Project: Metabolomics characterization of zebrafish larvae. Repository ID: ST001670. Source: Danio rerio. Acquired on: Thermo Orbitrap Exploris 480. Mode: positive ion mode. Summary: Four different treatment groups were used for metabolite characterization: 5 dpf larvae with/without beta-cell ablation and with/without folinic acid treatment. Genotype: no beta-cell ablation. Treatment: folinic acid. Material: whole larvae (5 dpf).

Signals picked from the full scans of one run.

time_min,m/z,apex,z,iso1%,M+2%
7.65,125.076,9.1e5,-,-,-
7.66,258.110,1.0e8,1,8,1
7.66,184.125,9.0e6,-,-,-
7.66,182.110,2.9e6,-,-,-
7.66,229.155,2.2e6,1,12,-
7.66,191.103,1.2e6,1,7,-
7.66,183.122,1.1e6,-,-,-
7.66,280.092,1.0e6,1,10,-
7.66,441.111,9.2e5,1,21,8
7.67,190.144,4.0e6,1,9,-
7.67,166.053,1.2e6,1,6,4
7.67,84.044,1.1e6,-,-,-
7.69,84.044,1.9e6,1,5,-
7.69,334.118,1.6e6,1,11,-
7.70,147.076,7.1e7,1,6,1
7.70,130.050,1.7e7,1,6,1
7.70,154.087,7.9e6,-,-,-
7.70,427.095,1.3e6,1,14,10
7.70,136.064,1.2e6,-,-,-
7.72,216.063,3.8e6,1,5,1
7.72,241.155,2.3e6,1,12,-
7.73,184.073,6.0e7,1,5,1
7.73,367.139,2.0e6,1,11,3
7.74,146.118,1.0e7,1,7,-
7.74,206.055,7.8e5,-,-,-
7.76,257.154,1.5e6,-,-,-
7.76,446.138,9.3e5,1,26,-
7.77,106.050,1.3e7,1,3,1
7.77,261.108,1.2e6,1,15,-
7.80,160.133,9.7e6,1,8,-
7.80,133.061,5.8e6,1,4,1
7.80,176.103,4.1e6,1,7,-
7.80,159.076,1.4e6,1,7,-
7.81,278.112,1.4e6,-,-,-
7.81,344.134,7.8e5,1,16,-
7.84,118.086,8.5e5,-,-,-
7.86,147.022,1.8e6,-,-,-
7.88,118.086,8.5e5,-,-,-
7.88,88.076,8.0e5,1,5,-
7.92,229.118,1.0e6,1,12,-
7.97,156.077,2.4e7,1,7,-
7.97,372.190,1.2e6,-,-,-
7.98,110.071,9.5e5,1,5,-
7.99,276.155,1.2e6,1,11,-
8.01,288.203,1.6e6,1,14,-
8.01,290.146,1.4e6,1,11,-
8.03,262.140,1.8e6,1,11,1
8.06,104.107,3.7e7,-,-,-
8.06,98.071,1.8e6,1,4,-
8.06,124.087,1.3e6,-,-,-
8.13,104.107,5.7e7,1,0,-
8.14,105.110,3.0e6,1,2,-
8.20,98.071,2.3e6,-,-,-
8.21,247.111,4.0e6,-,-,-
8.22,223.075,3.5e6,1,8,5
8.23,200.120,8.1e6,-,-,-
8.23,199.117,1.0e6,-,-,-
8.37,120.102,2.2e6,-,-,-
8.46,120.102,7.3e6,-,-,-
8.48,102.091,1.6e6,1,5,-
8.57,244.214,5.9e6,-,-,-
8.57,243.211,1.3e6,-,-,-
8.63,122.081,3.3e6,1,4,-
8.64,85.076,8.3e5,-,-,-
8.72,138.129,1.2e6,-,-,-
8.72,124.087,8.5e5,-,-,-
8.72,121.109,7.9e5,-,-,-
8.73,139.132,1.1e7,-,-,-
8.75,120.102,9.2e5,-,-,-
8.88,156.077,5.0e6,-,-,-
8.93,85.076,9.4e5,-,-,-
8.99,98.071,2.2e6,-,-,-
9.04,138.938,1.7e6,-,-,-
9.06,174.896,7.7e5,-,-,-
9.07,94.930,3.9e6,-,-,-
9.12,136.940,8.1e7,1,2,11
9.12,122.925,7.0e6,-,-,-
9.12,119.925,2.5e6,-,-,-
9.12,124.923,9.8e5,-,-,-
9.13,234.917,1.1e8,1,4,22
9.13,238.913,1.8e6,1,4,-
9.14,332.894,9.6e7,1,7,29
9.14,430.871,2.5e7,1,9,37
9.14,528.848,2.1e7,1,12,46
9.14,318.879,1.9e7,1,5,29
9.14,626.825,1.6e7,1,13,49
9.14,220.902,1.1e7,1,4,25
9.14,612.810,5.1e6,1,14,48
9.14,416.856,5.0e6,1,9,36
9.14,724.803,4.4e6,1,16,57
9.14,336.890,2.8e6,1,7,-
9.14,822.779,2.3e6,1,16,65
9.14,304.863,1.9e6,-,-,-
9.14,434.867,1.4e6,-,-,-
9.14,808.763,1.1e6,1,23,73
9.14,512.874,8.8e5,1,13,-
9.15,514.833,5.8e6,1,10,40
9.15,710.787,1.8e6,1,17,52
9.15,630.825,1.8e6,-,-,-
9.15,532.846,1.6e6,1,10,10
9.15,500.817,7.7e5,-,-,-
9.15,598.794,7.7e5,1,15,54
9.16,124.087,1.4e6,1,10,-
9.16,109.917,9.8e5,-,-,-
9.17,98.071,3.6e6,1,4,-
9.19,136.937,1.8e6,-,-,-
9.21,290.884,2.6e6,1,5,31
9.21,372.829,1.6e6,-,-,-
9.21,237.919,1.1e6,-,-,-
9.21,666.760,9.0e5,1,22,59
9.21,470.807,8.8e5,-,-,-
9.21,234.929,7.9e5,-,-,-
9.22,119.925,2.3e6,-,-,-
9.22,136.945,9.0e5,-,-,-
9.27,176.875,1.1e7,1,2,22
9.27,212.852,1.1e6,-,-,-
9.27,180.966,7.8e5,-,-,-
9.32,94.930,3.5e6,-,-,-
9.36,316.920,4.9e6,1,7,21
9.36,124.087,1.5e6,-,-,-
9.36,414.897,1.4e6,-,-,-
9.36,302.905,1.2e6,1,5,20
9.37,218.943,9.2e6,1,5,15
9.37,160.901,3.0e6,-,-,-
9.37,398.923,1.6e6,1,9,20
9.37,204.928,9.4e5,-,-,-
9.38,286.931,1.5e6,1,6,15
9.38,480.927,8.9e5,1,12,21
9.39,300.946,6.5e6,1,6,14
9.39,120.966,3.3e6,-,-,-
9.39,324.908,8.0e5,-,-,-
9.40,382.950,2.9e6,1,8,14
9.40,144.927,2.0e6,-,-,-
9.40,464.953,1.8e6,1,11,15
9.40,242.962,1.6e6,1,5,9
9.40,128.953,1.2e6,-,-,-
9.40,546.956,1.2e6,1,14,15
9.41,284.972,2.0e7,1,7,8
9.41,202.969,1.4e7,1,4,7
9.41,366.976,7.7e6,1,9,7
9.41,448.979,5.2e6,1,11,-
9.41,270.957,3.5e6,1,7,-
9.41,98.071,3.4e6,1,4,-
9.41,530.982,3.2e6,-,-,-
9.41,308.934,1.5e6,1,6,6
9.41,352.960,1.4e6,1,11,11
9.41,434.963,1.2e6,1,13,-
9.41,516.966,9.3e5,1,12,-
9.41,694.988,9.1e5,1,16,-
9.41,390.937,8.7e5,1,9,-
9.41,188.954,8.1e5,-,-,-
9.42,104.992,4.7e7,1,2,-
9.42,90.977,2.5e6,-,-,-
9.46,104.992,6.3e7,1,2,-
9.46,90.977,3.4e6,-,-,-
9.47,268.998,9.1e7,1,7,1
9.47,351.002,2.9e7,1,9,-
9.47,433.005,2.0e7,1,11,2
9.47,254.983,1.5e7,1,6,-
9.47,515.008,1.4e7,1,13,-
9.47,172.980,4.8e6,1,4,-
9.47,336.986,4.7e6,1,9,-
9.47,418.989,4.5e6,1,10,2
9.47,679.014,4.0e6,1,18,-
9.47,500.992,3.7e6,-,-,-
9.47,761.017,2.1e6,-,-,-
9.47,612.985,1.6e6,1,14,13
9.47,843.020,1.4e6,-,-,-
9.47,664.999,1.4e6,1,15,-
9.47,240.967,9.9e5,-,-,-
9.47,747.001,9.6e5,-,-,-
9.48,597.011,6.7e6,1,17,4
9.50,582.995,2.1e6,1,16,-
9.50,124.087,1.2e6,1,7,-
9.50,702.975,9.0e5,1,15,-
9.51,186.995,7.1e7,1,5,-
9.51,292.960,5.1e6,1,5,1
9.51,226.988,4.9e6,1,3,5
9.51,374.963,3.0e6,1,9,-
9.51,98.071,2.6e6,-,-,-
9.51,538.969,2.1e6,1,11,-
9.51,456.966,2.0e6,1,11,-
9.51,620.972,1.4e6,-,-,-
9.51,164.930,9.1e5,-,-,-
9.51,567.990,8.2e5,-,-,-
9.51,526.988,7.8e5,-,-,-
9.55,128.954,2.9e6,-,-,-
9.64,144.927,1.0e6,-,-,-
10.30,357.250,9.7e5,-,-,-
10.33,85.076,8.8e5,1,5,-
10.49,85.076,9.5e5,-,-,-
10.57,124.087,1.0e6,-,-,-
10.62,203.150,2.2e6,1,8,-
10.63,155.127,4.1e6,-,-,-
10.63,147.113,2.7e6,1,7,1
10.63,177.123,1.5e6,1,7,1
10.63,189.160,1.5e6,1,10,1
10.63,77.091,1.1e6,-,-,-
10.63,118.086,1.1e6,-,-,-
10.63,156.077,9.9e5,-,-,-
